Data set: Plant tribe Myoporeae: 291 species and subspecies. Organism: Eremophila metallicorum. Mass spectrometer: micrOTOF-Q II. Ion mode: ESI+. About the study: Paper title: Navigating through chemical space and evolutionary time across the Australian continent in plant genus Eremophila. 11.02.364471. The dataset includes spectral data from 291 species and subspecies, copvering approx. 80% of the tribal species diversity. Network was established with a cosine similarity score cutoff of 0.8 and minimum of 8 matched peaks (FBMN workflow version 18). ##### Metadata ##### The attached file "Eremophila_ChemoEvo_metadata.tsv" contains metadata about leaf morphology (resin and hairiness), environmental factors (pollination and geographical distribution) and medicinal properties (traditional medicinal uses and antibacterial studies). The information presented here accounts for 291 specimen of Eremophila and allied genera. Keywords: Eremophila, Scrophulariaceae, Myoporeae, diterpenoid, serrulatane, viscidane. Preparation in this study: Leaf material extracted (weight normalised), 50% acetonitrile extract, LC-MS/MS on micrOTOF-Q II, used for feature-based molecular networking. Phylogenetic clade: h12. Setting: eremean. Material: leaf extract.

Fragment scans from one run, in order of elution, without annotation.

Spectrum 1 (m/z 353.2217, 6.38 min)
317.212		28
299.203		27
290.218		25
289.214		100
271.208		43
253.196		46
173.133		31
149.095		27
147.122		27
135.117		26
121.101		29
107.085		23
95.085		38
93.071		28

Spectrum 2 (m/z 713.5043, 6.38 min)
341.253		4
340.253		28
339.252		100
323.195		2
322.236		4
321.240		18
303.229		11
285.217		3

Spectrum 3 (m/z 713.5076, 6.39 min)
677.480		2
357.267		2
341.273		3
340.256		28
339.407		2
339.253		100
338.245		3
337.232		3
322.282		3
322.246		6
321.239		27
304.223		3
303.231		12
285.217		3

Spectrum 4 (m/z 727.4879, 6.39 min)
374.288		8
355.245		4
354.241		9
353.229		30
340.255		23
339.252		100
337.230		8
336.231		6
335.217		26
322.246		8
321.242		18
319.222		4
317.210		11
303.230		9

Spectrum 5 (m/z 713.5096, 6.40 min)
357.273		2
341.258		2
340.256		22
339.252		100
322.240		3
321.240		15
304.231		3
303.231		9
285.216		2

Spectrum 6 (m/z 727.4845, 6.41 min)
374.293		11
357.260		7
355.244		5
354.239		6
353.230		22
340.258		20
339.251		100
337.242		11
336.224		6
335.220		22
321.243		18
319.231		4
317.208		12
303.232		11

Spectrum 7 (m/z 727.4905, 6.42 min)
374.284		16
355.286		4
355.244		4
354.227		5
353.231		22
340.256		15
339.253		100
337.235		6
336.219		3
335.217		18
322.246		3
321.241		18
317.211		9
303.232		7

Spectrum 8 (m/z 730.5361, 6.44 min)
375.294		11
374.291		48
358.266		3
357.264		11
355.250		5
340.256		23
339.252		100
337.234		8
336.225		4
335.216		3
322.237		3
321.240		13
319.221		6
303.220		3

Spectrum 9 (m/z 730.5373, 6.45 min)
375.300		10
374.426		2
374.289		38
358.259		3
357.262		9
355.250		3
341.255		4
340.254		19
339.251		100
337.233		6
336.208		3
335.216		5
322.254		3
321.239		6

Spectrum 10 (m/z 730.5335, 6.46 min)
375.290		9
374.289		48
358.258		2
357.263		7
355.296		2
355.249		2
342.254		2
341.257		4
340.251		24
339.251		100
337.238		6
321.247		8
320.226		2
303.233		4

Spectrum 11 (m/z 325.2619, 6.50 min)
173.126		13
163.038		100
147.112		17
145.097		19
135.113		18
123.114		19
121.099		23
119.084		15
109.096		22
107.088		27
95.084		18
93.070		17
81.070		15
67.054		26

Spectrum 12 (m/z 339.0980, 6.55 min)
178.058		10
177.055		100
161.135		9
159.119		10
147.116		9
145.028		40
135.115		16
123.121		9
121.102		18
109.102		9
107.084		24
105.068		11
95.086		23
81.068		14

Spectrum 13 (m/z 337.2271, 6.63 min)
177.054		100
161.130		14
159.115		20
149.094		13
147.118		17
145.029		31
135.115		23
133.104		14
131.080		18
109.101		19
107.084		31
95.083		33
93.071		17
81.069		23

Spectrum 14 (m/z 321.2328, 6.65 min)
147.115		49
145.100		46
135.116		41
133.100		49
121.100		61
119.086		48
109.102		74
107.085		76
105.069		41
95.085		76
93.068		92
81.070		100
77.036		33
67.055		30

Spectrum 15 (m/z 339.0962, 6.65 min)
177.053		100
147.119		11
145.026		36
133.099		15
131.082		11
125.062		10
121.099		12
111.079		14
109.102		14
109.062		14
107.084		15
95.085		19
93.068		10
83.084		10

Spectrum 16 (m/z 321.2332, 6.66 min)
147.114		80
145.099		34
135.116		61
133.100		70
123.114		38
121.100		86
119.085		55
109.103		73
107.085		93
105.068		37
95.086		86
93.069		100
91.054		32
81.070		77

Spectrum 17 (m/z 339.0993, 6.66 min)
199.146		8
177.054		100
173.135		7
147.116		8
145.026		30
121.100		13
119.086		10
109.099		8
107.083		17
105.075		8
95.086		9
95.050		9
93.069		12
81.072		8

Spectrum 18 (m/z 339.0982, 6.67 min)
177.161		8
177.054		100
161.134		8
159.117		10
145.029		45
123.118		11
121.102		11
119.086		11
117.036		9
109.101		12
107.086		12
95.083		13
95.050		10
93.066		13

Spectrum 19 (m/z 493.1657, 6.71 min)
357.196		5
340.113		7
339.108		28
321.097		5
178.059		11
177.054		100
145.022		8
115.081		5
97.032		5

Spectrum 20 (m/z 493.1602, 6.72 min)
340.110		5
339.112		26
178.057		20
177.054		100
117.032		6
81.034		5

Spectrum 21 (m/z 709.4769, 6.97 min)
353.230		7
340.259		25
339.250		100
337.230		11
335.219		27
322.240		8
321.245		25
321.186		6
319.225		15
318.211		10
317.203		21
304.229		8
303.228		14
300.199		8

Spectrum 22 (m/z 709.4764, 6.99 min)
340.255		21
339.253		100
337.299		9
337.231		9
336.237		9
335.217		30
322.240		11
321.250		21
320.230		10
319.224		9
317.214		17
303.233		27
289.222		8
285.220		8

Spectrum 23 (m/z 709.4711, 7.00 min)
340.256		19
339.251		100
338.244		8
337.285		8
337.233		7
335.240		14
321.241		27
319.216		18
318.206		9
317.206		22
303.274		7
303.230		20
300.262		7
299.204		7

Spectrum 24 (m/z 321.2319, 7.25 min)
159.115		42
149.131		39
147.117		40
145.100		45
135.116		57
133.100		68
121.101		73
119.086		61
109.100		66
107.086		77
95.086		99
93.069		100
81.070		74
69.069		36

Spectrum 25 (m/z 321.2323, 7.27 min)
161.130		33
159.116		36
147.117		49
135.115		36
133.100		46
121.101		52
119.084		52
109.102		54
107.085		76
105.069		39
95.085		71
93.069		100
81.070		86
79.053		27

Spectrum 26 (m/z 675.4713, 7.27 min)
322.243		19
321.244		100
320.225		5
319.225		27
304.234		9
303.230		64
302.222		6
301.212		10
285.215		7
275.235		7
257.224		8
255.208		7
109.102		5
95.087		6

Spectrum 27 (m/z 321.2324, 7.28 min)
161.131		47
149.132		41
147.115		43
135.117		49
133.100		59
123.117		43
121.101		63
119.085		46
109.100		77
107.085		83
95.085		100
93.070		100
81.070		84
69.069		42

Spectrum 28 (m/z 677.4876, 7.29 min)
323.241		4
322.241		20
321.241		100
320.238		5
319.229		8
307.226		4
304.234		10
303.232		63
285.278		4
285.218		5
267.201		3
257.227		9
149.131		3
109.103		4

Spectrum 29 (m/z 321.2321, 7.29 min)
149.133		31
147.116		34
135.117		33
133.102		38
123.116		30
121.101		54
119.086		48
109.100		65
107.086		89
105.070		34
95.085		90
93.070		100
81.070		78
69.068		32

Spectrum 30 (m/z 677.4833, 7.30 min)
323.236		5
322.245		17
321.241		100
320.228		3
319.220		3
304.232		10
303.232		56
301.213		3
285.226		6
275.231		4
267.196		2
257.222		6
123.116		3
109.100		3

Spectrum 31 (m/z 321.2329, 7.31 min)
149.132		33
147.117		44
145.101		38
135.116		45
133.100		48
123.117		37
121.100		62
119.085		58
109.102		77
107.086		80
105.070		34
95.085		87
93.070		100
81.069		87

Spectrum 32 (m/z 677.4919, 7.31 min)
323.235		3
322.243		19
321.239		100
320.241		2
319.223		9
304.239		16
303.230		53
301.219		3
285.219		7
275.233		6
267.211		5
257.232		4
123.114		3
109.101		5

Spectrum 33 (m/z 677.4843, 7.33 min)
323.244		5
322.244		23
321.241		100
304.244		9
303.230		63
301.211		5
286.227		4
285.260		4
285.216		13
275.240		5
267.211		4
257.226		7
193.122		6
109.099		4

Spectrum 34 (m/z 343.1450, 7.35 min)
177.055		100
159.045		28
150.102		9
149.096		88
131.051		12
125.059		18
121.103		23
111.044		8
105.072		10
93.071		49
91.058		8
81.070		7
80.054		8
79.053		29

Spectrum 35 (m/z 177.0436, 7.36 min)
159.046		26
149.058		17
131.050		45
121.062		30
107.050		15
105.070		43
105.045		9
104.060		9
103.053		100
93.072		24
91.054		51
89.038		22
79.054		31
77.039		66

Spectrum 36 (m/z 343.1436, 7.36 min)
178.058		7
177.053		100
167.106		10
159.043		27
150.100		12
149.095		79
131.081		10
131.051		9
121.101		35
121.064		10
107.046		6
94.071		8
93.070		41
79.054		14

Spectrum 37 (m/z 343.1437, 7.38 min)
178.060		27
177.055		98
175.040		8
159.044		21
150.099		12
149.095		100
131.078		11
121.100		42
111.045		9
105.069		16
103.053		10
93.069		69
91.056		10
79.053		23

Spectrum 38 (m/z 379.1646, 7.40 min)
289.231		4
253.185		6
195.064		15
178.061		6
177.054		61
167.070		8
159.040		3
150.063		9
149.059		100
121.099		7
121.062		38
107.049		4
105.069		5
81.067		8

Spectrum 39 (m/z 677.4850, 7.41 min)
566.910		2
339.251		2
323.241		2
322.247		21
321.242		100
304.234		9
303.232		49
285.220		7
275.237		6
258.229		2
257.230		4
251.159		2
233.152		2
95.080		2

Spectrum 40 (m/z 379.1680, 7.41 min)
299.191		4
195.067		17
178.087		3
178.057		8
177.056		52
175.143		4
167.069		14
159.050		4
150.061		20
149.059		100
121.064		27
105.066		8
91.057		4
81.068		6

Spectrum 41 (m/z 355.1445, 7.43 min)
325.140		13
306.128		11
293.110		13
266.121		12
265.120		31
199.071		13
187.073		27
175.072		40
161.062		17
151.073		100
136.050		10
121.098		11
107.083		11
93.069		11

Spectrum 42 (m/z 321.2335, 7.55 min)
161.133		32
147.117		39
135.116		45
133.101		44
131.086		29
121.101		51
119.085		40
109.101		64
107.084		88
105.069		42
95.085		81
93.070		100
81.069		76
69.070		31

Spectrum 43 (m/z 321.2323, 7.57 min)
161.131		46
147.117		52
135.116		52
133.101		68
123.116		39
121.100		81
119.086		53
109.100		72
107.085		94
105.070		40
95.085		100
93.070		98
81.070		94
69.070		38

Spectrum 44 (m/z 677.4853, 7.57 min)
323.254		3
322.245		23
321.241		100
304.237		13
303.231		59
286.218		3
285.222		9
275.233		7
267.206		4
257.224		6
147.117		2
123.115		3
109.101		3
95.084		4

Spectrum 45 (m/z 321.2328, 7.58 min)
161.131		34
149.131		34
147.116		45
135.116		40
133.101		43
123.116		31
121.100		56
119.085		39
109.101		65
107.085		75
95.086		84
93.070		100
81.069		78
69.070		38

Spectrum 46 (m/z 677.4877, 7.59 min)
322.246		21
321.242		100
304.233		11
303.231		59
285.221		9
275.230		5
267.212		5
257.225		5
163.149		2
123.114		4
109.102		3

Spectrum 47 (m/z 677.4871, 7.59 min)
323.243		2
322.245		21
321.241		100
304.236		15
303.231		59
286.221		3
285.221		9
275.236		6
267.207		4
257.223		7
163.147		3
123.117		4
109.100		2
95.084		3

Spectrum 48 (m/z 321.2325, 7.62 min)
161.132		33
147.115		47
145.101		36
135.116		37
133.100		51
123.116		33
121.101		61
119.085		46
109.100		65
107.085		83
105.069		39
95.085		92
93.070		92
81.070		100

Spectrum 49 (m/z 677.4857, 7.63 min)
322.246		20
321.242		100
319.225		4
304.234		13
303.231		55
301.217		2
286.223		3
285.220		9
275.235		6
267.213		4
257.225		6
163.149		2
109.100		3
95.084		3

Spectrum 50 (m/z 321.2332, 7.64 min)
149.133		31
147.116		38
135.116		36
133.102		44
131.084		27
121.101		53
119.085		39
109.101		66
107.085		71
105.069		30
95.085		99
93.069		100
91.054		28
81.070		77

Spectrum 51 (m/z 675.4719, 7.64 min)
322.246		14
321.241		100
320.232		7
319.227		18
304.232		8
303.231		57
301.214		11
285.224		8
275.237		6
267.209		5
257.224		5
255.214		3
123.118		3
109.100		3

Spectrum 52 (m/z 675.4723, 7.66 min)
322.244		17
321.240		100
320.234		8
319.224		25
304.238		13
303.231		57
302.222		7
301.215		20
285.222		11
275.235		5
273.216		5
267.208		5
255.205		6
109.100		6

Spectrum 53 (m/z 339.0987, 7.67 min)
177.053		100
159.117		17
149.131		20
147.115		20
145.027		27
135.116		28
133.099		25
123.116		21
121.098		36
109.102		29
107.087		26
95.084		56
93.072		19
81.069		29

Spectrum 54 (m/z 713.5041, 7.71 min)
355.244		5
339.251		16
338.231		3
337.237		5
323.250		4
322.242		25
321.242		100
320.226		4
319.220		6
305.227		4
304.235		7
303.230		25
301.226		4
244.225		3

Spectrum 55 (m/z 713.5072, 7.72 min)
521.644		3
339.251		14
338.249		3
337.241		3
323.252		3
322.246		17
321.240		100
319.225		7
304.234		5
303.299		4
303.227		26
301.213		4
167.137		3
109.095		3

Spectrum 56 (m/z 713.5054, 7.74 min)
340.253		4
339.248		18
338.231		3
337.235		5
323.266		3
322.245		21
321.242		100
319.230		4
304.236		9
303.230		32
302.211		4
301.217		4
257.221		4
123.126		3

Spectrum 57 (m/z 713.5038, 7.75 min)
540.182		4
357.242		4
356.244		4
339.251		11
337.238		5
323.242		4
322.244		31
321.379		6
321.243		100
319.226		7
304.239		12
303.230		23
273.244		4
95.104		4

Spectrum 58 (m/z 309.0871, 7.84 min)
164.041		11
163.039		100
145.027		12
135.043		6
129.053		2
121.099		2
117.035		3
109.101		2
89.039		2
83.049		3
81.070		2

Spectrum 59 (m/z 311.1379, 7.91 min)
164.042		29
163.038		100
161.124		5
149.094		40
145.027		7
135.074		4
133.095		4
121.104		9
111.041		7
95.090		5
93.070		12
91.055		4
85.059		4
79.053		6

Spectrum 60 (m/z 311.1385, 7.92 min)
164.041		20
163.037		100
149.096		28
137.095		5
135.040		10
123.075		6
121.099		25
111.041		8
107.081		7
93.070		20
93.033		6
85.029		6
81.032		7
79.054		9
